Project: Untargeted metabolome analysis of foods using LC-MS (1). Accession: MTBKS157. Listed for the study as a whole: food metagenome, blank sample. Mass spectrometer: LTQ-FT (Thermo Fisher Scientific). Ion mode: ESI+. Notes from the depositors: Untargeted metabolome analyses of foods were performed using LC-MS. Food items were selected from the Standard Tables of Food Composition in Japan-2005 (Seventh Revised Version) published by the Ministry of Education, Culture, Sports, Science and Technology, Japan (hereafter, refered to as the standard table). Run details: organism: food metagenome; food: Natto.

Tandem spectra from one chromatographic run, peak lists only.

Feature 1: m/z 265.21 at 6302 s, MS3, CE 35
94.9642	33
97.0813	30
109.0438	26
122.9922	34
135.1425	29
137.0228	25
149.1084	51
151.1338	37
152.9805	24
163.0976	35
165.0608	36
177.1076	38
191.1855	34
247.3193	999

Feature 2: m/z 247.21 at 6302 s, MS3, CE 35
80.9265	111
93.0257	99
95.0141	104
106.9567	259
109.0430	160
120.9961	311
122.9317	155
134.9960	831
137.0822	147
149.1071	999
151.0695	179
163.1301	986
165.1029	306
177.1517	983
179.2577	65
191.0814	788
205.1572	290
219.1176	60

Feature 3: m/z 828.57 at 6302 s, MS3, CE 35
391.3707	223
405.3812	44
463.3954	608
477.3960	127
592.3851	27
614.4164	26
667.6438	99
685.5681	78
695.5394	45
712.3452	39
713.0840	37
713.7521	45
730.5683	131
740.6483	108
756.6310	999
784.7357	63
800.4992	26
810.6899	73

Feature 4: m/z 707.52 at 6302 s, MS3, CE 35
375.3354	35
382.5461	25
391.3224	161
463.3347	999
481.4326	127
548.3961	24
576.4424	81
594.4775	751
672.5496	31

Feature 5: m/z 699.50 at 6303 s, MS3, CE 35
227.2269	86
228.8072	29
295.3674	35
340.3031	34
342.1599	125
360.3559	25
409.3861	97
437.1677	227
455.3919	999
473.2802	135
521.7863	42
523.4891	50
540.4904	80
550.1970	160
568.4182	372
653.6721	85
663.4630	98
681.4599	257

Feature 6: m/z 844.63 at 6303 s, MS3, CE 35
398.9758	91
407.0078	91
477.5216	84
479.2381	154
493.1605	41
564.3746	48
607.5604	21
608.3368	107
729.4161	39
746.8060	129
756.5637	28
772.5626	999
773.4833	25
800.6446	66

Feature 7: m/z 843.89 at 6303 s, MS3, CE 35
390.5325	43
405.3681	148
406.5752	191
477.3005	213
478.3736	293
479.4086	485
493.4485	74
682.5533	47
683.7050	45
701.5481	79
729.0867	53
746.5698	129
755.7397	82
756.7255	60
771.6625	685
772.6337	999
825.3232	61
825.9885	57

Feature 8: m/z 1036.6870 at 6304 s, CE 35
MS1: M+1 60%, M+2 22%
483.2530	102
554.4355	149
578.1696	72
596.4332	131
610.3387	69
667.4185	75
671.4839	470
685.5823	999
695.4373	196
709.3535	95
806.6555	99
808.4862	114
877.5028	120
905.5055	188
923.3619	122
1000.5658	72
1008.6370	122
1018.5903	895

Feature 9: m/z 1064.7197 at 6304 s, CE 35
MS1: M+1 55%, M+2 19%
437.1478	55
455.5084	74
473.4384	53
496.9879	60
550.4841	64
568.3606	89
610.3126	51
681.4509	82
699.4565	999
713.6627	74
723.4089	71
725.4229	56
820.4984	113
836.6163	57
905.5236	135
933.5782	287
951.7218	176
1046.6202	702

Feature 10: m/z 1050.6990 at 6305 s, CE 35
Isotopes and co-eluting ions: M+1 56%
441.3236	139
554.3451	108
610.4320	149
611.4390	134
667.5411	111
685.4333	999
686.5458	856
709.4494	183
807.5079	82
823.4252	127
891.4441	97
892.4362	152
919.5945	169
920.5054	245
937.8069	118
938.6852	143
1032.6930	378
1033.6702	683

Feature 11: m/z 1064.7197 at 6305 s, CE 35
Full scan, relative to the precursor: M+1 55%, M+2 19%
471.5365	114
496.8675	186
592.4658	170
610.4803	201
687.4883	168
699.5486	395
700.4797	505
706.5137	194
821.4258	134
837.5588	168
915.8075	113
934.1116	287
934.8748	275
950.8126	170
952.5535	173
1029.7775	173
1037.6047	158
1047.6372	999

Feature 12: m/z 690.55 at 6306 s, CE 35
336.3125	386
379.2307	65
407.4345	205
422.3376	65
425.4446	224
430.3939	156
527.9885	160
540.3651	141
597.9199	79
658.8004	435
668.1976	999
672.8151	52
676.7166	580
680.9422	92
